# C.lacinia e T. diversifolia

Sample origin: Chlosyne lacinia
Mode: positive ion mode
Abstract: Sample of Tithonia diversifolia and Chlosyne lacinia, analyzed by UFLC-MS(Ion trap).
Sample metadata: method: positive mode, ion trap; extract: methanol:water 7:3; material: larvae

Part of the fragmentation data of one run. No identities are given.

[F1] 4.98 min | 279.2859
149.097|999, 161.179|29, 167.179|34, 173.133|56, 201.104|27, 204.792|92, 205.140|321, 219.090|610, 223.113|39, 232.242|49, 257.305|42, 261.267|66

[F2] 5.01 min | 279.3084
141.180|45, 149.173|542, 165.148|51, 167.039|30, 201.136|117, 205.144|337, 219.156|999, 223.088|43, 261.195|57

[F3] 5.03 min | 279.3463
149.147|822, 173.114|54, 201.116|277, 205.107|455, 219.118|999, 229.179|30, 255.961|53

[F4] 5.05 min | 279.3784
149.112|439, 167.055|29, 187.148|22, 200.867|32, 201.137|88, 204.817|43, 205.100|182, 219.137|999, 243.117|34, 261.231|40, 264.180|33

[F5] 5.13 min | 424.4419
351.100|119, 378.092|23, 407.135|999, 408.114|120

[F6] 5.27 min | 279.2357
149.090|819, 173.061|82, 191.179|26, 201.071|109, 201.235|23, 203.210|30, 205.138|456, 215.182|59, 219.118|999, 232.086|26, 243.183|52, 260.237|34, 261.127|133

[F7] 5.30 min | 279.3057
149.135|999, 166.992|25, 169.179|48, 173.086|33, 191.148|66, 201.115|154, 205.153|413, 215.086|28, 219.105|904, 233.180|26, 237.929|49, 248.211|41, 261.242|36

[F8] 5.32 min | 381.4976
149.105|86, 161.145|99, 163.152|55, 173.113|120, 179.192|90, 181.159|130, 183.191|60, 187.176|273, 197.145|329, 199.129|97, 201.139|224, 205.214|77, 215.165|600, 219.217|111, 225.143|355, 229.165|62, 233.183|239, 243.204|999, 261.140|587, 275.171|314, 279.124|149, 293.263|153

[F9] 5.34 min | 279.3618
149.082|488, 201.114|130, 204.211|27, 205.151|324, 217.211|30, 219.162|999, 233.273|23, 261.157|66

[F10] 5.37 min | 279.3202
149.121|832, 165.180|27, 187.242|36, 201.099|286, 205.141|417, 215.197|27, 219.139|999, 222.242|53, 243.294|37

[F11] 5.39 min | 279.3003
149.155|811, 165.211|44, 173.211|22, 201.184|53, 205.056|247, 205.236|53, 219.112|999, 223.211|21, 260.117|29, 261.224|35

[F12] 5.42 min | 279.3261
133.117|39, 149.095|989, 163.023|26, 167.137|41, 174.055|38, 187.138|66, 201.205|149, 205.151|565, 219.116|999, 237.148|24, 260.273|35, 261.320|74, 263.211|85, 264.180|20

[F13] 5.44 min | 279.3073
149.094|591, 201.082|149, 203.179|38, 205.140|396, 219.142|999, 220.173|56

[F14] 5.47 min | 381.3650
147.143|81, 161.151|105, 166.128|66, 169.177|320, 173.179|85, 179.144|126, 181.138|227, 182.236|63, 187.157|223, 193.071|78, 197.147|470, 199.226|174, 201.209|364, 215.170|400, 225.160|264, 233.201|138, 243.165|999, 247.165|153, 261.163|723, 275.143|422, 293.254|146, 364.172|85

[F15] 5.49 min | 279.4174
149.129|803, 173.054|44, 187.179|42, 201.165|260, 205.091|302, 205.262|46, 219.140|999, 223.122|33, 233.148|21, 243.250|40, 261.207|64

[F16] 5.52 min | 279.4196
149.149|559, 201.160|126, 205.153|229, 219.137|999, 223.105|42, 243.179|34

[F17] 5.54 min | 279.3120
149.116|667, 186.804|37, 201.062|138, 204.925|168, 205.170|365, 215.161|37, 219.130|999, 236.992|32, 243.060|20, 261.180|22

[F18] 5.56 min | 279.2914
149.147|999, 173.148|22, 191.117|28, 201.175|312, 202.179|21, 205.155|435, 219.112|942, 223.148|22, 243.097|48, 256.023|35, 261.240|155

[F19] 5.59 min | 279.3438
149.141|999, 165.211|78, 167.117|26, 191.117|55, 195.117|21, 197.117|64, 201.115|66, 205.080|288, 205.204|34, 213.054|25, 215.117|23, 219.098|890, 233.273|21, 243.206|91

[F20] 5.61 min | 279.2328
149.114|729, 191.120|33, 201.129|89, 205.143|444, 215.183|43, 219.133|999, 223.023|37, 243.117|27

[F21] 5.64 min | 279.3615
149.129|623, 187.067|48, 201.133|175, 205.177|381, 219.125|999, 219.961|22, 223.187|46, 261.287|27

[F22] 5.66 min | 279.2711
149.115|999, 167.093|44, 201.119|154, 205.128|183, 215.086|38, 219.155|894, 223.201|50, 243.256|47, 260.268|30, 261.171|49

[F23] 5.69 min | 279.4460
149.101|361, 201.114|200, 205.150|106, 219.141|999, 233.117|23

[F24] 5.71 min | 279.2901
149.096|509, 187.176|52, 201.162|184, 205.076|229, 219.120|999, 223.112|51, 237.992|22, 242.273|30, 243.145|25, 251.179|25, 258.086|35

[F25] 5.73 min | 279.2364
149.130|764, 199.023|46, 201.184|164, 204.857|90, 205.130|375, 215.148|38, 219.156|999, 223.232|43, 237.179|29, 242.273|37, 261.206|33

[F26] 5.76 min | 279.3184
149.115|927, 167.055|58, 173.117|41, 201.185|196, 204.792|114, 205.054|214, 219.157|999, 223.179|27, 262.117|45

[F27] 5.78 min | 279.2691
149.131|664, 167.117|36, 201.121|106, 205.140|388, 219.124|999, 233.242|23, 237.992|26, 243.230|36, 260.304|27, 261.304|49

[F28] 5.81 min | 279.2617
149.116|785, 189.180|52, 201.113|176, 204.776|32, 205.169|235, 215.023|25, 219.129|999, 222.273|20, 261.304|28

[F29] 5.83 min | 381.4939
159.187|80, 161.211|119, 173.149|68, 175.215|74, 179.205|181, 181.164|537, 187.198|188, 189.177|123, 197.137|375, 199.193|133, 201.160|230, 205.120|81, 215.191|789, 221.198|68, 225.163|567, 233.226|119, 243.172|999, 247.222|160, 261.187|801, 275.170|426, 279.231|131, 293.300|90

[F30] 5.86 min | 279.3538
149.131|645, 167.179|25, 173.210|28, 175.211|27, 201.149|156, 204.806|27, 205.132|267, 215.132|24, 219.151|999, 223.156|57, 242.086|30, 256.012|25, 261.292|110

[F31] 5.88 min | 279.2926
149.142|737, 167.026|22, 189.179|30, 201.140|388, 205.107|347, 215.179|56, 217.117|30, 219.135|999, 261.124|54

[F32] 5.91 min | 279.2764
149.108|932, 173.179|21, 201.118|251, 204.819|26, 205.103|383, 215.273|37, 219.134|999, 223.161|41, 257.742|20, 261.151|159

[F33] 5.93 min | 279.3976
149.117|637, 201.093|143, 205.150|388, 215.242|27, 218.788|29, 219.141|999, 223.141|26, 233.211|21, 243.186|87

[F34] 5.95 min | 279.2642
149.123|774, 167.143|39, 173.117|23, 201.059|153, 205.167|230, 215.179|37, 219.143|999, 223.172|41, 238.086|37

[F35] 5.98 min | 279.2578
149.156|583, 200.993|35, 201.240|31, 204.759|63, 205.163|276, 219.094|999, 223.089|20, 232.086|37, 243.180|33, 261.132|75

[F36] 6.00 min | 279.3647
149.107|510, 155.180|49, 165.117|34, 167.117|30, 187.211|34, 201.161|61, 204.837|124, 205.154|222, 219.112|999, 243.171|69, 261.173|122

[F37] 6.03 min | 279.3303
149.101|653, 201.132|110, 204.148|23, 205.115|389, 219.121|999, 223.133|24, 261.163|82

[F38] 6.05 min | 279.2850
149.082|655, 187.085|27, 197.180|23, 201.119|178, 205.133|305, 209.023|24, 219.101|999, 232.180|24, 261.292|41

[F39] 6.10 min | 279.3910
91.086|60, 149.098|894, 201.103|240, 205.130|487, 215.071|22, 219.079|999, 221.085|28, 243.301|49

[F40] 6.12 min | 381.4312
135.112|87, 147.165|64, 149.197|57, 157.175|84, 169.159|110, 173.170|96, 179.134|93, 181.194|257, 183.172|59, 197.194|366, 199.196|210, 201.191|126, 215.184|741, 221.091|75, 225.146|263, 243.129|999, 247.240|100, 257.205|76, 261.164|745, 275.182|286, 279.203|81, 363.208|89

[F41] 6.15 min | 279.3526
149.133|658, 187.210|60, 191.117|45, 201.032|114, 205.086|312, 207.147|21, 219.126|999, 223.145|73, 225.210|30, 243.169|32, 256.086|65, 261.181|66, 263.211|40

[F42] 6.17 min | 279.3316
149.113|695, 151.084|37, 201.093|190, 201.205|29, 205.130|338, 219.101|999, 223.213|34, 243.167|112

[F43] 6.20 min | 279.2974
149.113|656, 160.180|55, 201.085|154, 204.764|37, 205.079|251, 205.199|37, 215.123|24, 219.121|999, 243.210|37, 260.116|27

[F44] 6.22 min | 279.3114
119.148|57, 149.121|916, 191.200|23, 201.111|116, 205.139|407, 219.124|999, 221.055|30, 225.242|27, 243.202|113, 260.154|90, 261.212|140

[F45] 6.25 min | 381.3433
163.198|167, 169.185|205, 171.192|75, 173.073|105, 181.193|501, 183.103|158, 197.171|221, 199.223|187, 201.148|255, 205.198|125, 215.188|999, 217.221|85, 221.104|165, 225.181|493, 233.147|138, 243.113|833, 247.267|198, 261.151|676, 275.244|540, 279.082|91, 293.143|176, 371.679|87

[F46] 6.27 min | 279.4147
110.086|24, 149.129|682, 167.112|29, 181.210|26, 187.033|25, 201.183|146, 205.156|385, 219.122|999, 238.930|29, 256.023|25, 261.207|123

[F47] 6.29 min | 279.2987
133.086|30, 149.142|538, 161.180|20, 187.146|21, 191.114|21, 195.086|33, 201.106|260, 204.088|43, 205.027|237, 215.215|37, 219.130|999, 232.211|33, 253.089|42, 260.134|40, 261.216|51

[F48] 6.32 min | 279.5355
149.124|999, 167.032|48, 173.211|64, 191.119|38, 201.067|336, 205.167|352, 219.152|971, 223.180|28, 233.148|28, 243.179|37, 261.088|48

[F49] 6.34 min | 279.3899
127.148|30, 149.098|498, 163.210|32, 189.179|51, 201.135|141, 205.144|366, 219.112|999, 220.211|48, 223.251|35, 243.255|38, 251.148|63

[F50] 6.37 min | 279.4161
149.116|509, 201.106|213, 205.145|178, 215.179|39, 219.121|999, 243.305|26, 261.104|31

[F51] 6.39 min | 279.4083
149.093|647, 187.161|47, 191.209|23, 201.116|200, 205.102|204, 207.211|43, 219.125|999, 261.196|83

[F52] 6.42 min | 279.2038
137.086|76, 147.117|44, 149.119|679, 183.148|35, 189.148|35, 191.031|50, 201.148|26, 205.132|502, 215.086|33, 219.157|999, 223.159|59, 277.242|64

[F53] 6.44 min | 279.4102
149.150|680, 171.210|49, 201.142|166, 205.121|256, 215.157|31, 219.136|999, 220.062|41, 223.033|46, 243.117|32, 248.992|53, 261.245|142

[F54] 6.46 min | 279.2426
149.107|657, 167.211|22, 190.846|23, 191.092|24, 201.163|229, 204.890|125, 205.147|217, 209.148|21, 219.155|999, 223.145|105, 243.264|55, 256.246|55, 261.221|126

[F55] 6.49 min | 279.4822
149.116|550, 191.171|64, 201.086|174, 205.172|279, 219.149|999, 223.148|29, 243.086|36

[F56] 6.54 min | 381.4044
161.129|164, 165.139|68, 169.220|207, 173.068|102, 181.180|210, 187.164|183, 197.191|527, 199.223|130, 201.152|167, 205.161|97, 215.162|617, 217.247|74, 219.145|70, 221.163|73, 225.154|305, 243.172|999, 247.301|72, 261.158|608, 275.180|337, 279.164|58, 293.269|119, 364.095|66

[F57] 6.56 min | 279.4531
149.137|430, 170.179|25, 201.147|135, 205.151|255, 219.121|999, 239.024|35, 242.965|62, 247.210|20, 261.263|42, 263.162|28

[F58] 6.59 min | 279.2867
144.992|29, 149.145|707, 167.179|32, 191.069|35, 201.179|97, 203.117|32, 205.114|544, 219.115|999, 225.180|25, 233.148|71, 260.117|22, 261.329|55

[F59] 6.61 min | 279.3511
149.137|774, 163.086|49, 173.023|39, 191.052|39, 201.158|217, 205.163|289, 219.147|999, 223.117|58, 261.190|70

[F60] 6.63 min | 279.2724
141.086|22, 149.103|582, 201.111|306, 205.133|190, 215.210|25, 219.126|999, 242.961|30, 249.148|48, 261.232|30

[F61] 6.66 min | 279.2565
149.131|617, 191.003|25, 201.074|165, 205.183|266, 219.122|999, 223.211|27, 243.185|44, 257.117|32, 261.196|149

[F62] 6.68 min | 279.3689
149.122|569, 167.179|52, 195.179|26, 201.115|199, 204.148|25, 205.002|259, 205.249|205, 215.204|26, 219.111|999, 233.226|34

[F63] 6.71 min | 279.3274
149.103|685, 201.079|130, 205.173|378, 215.136|42, 219.137|999, 223.183|80, 243.086|44, 261.167|25
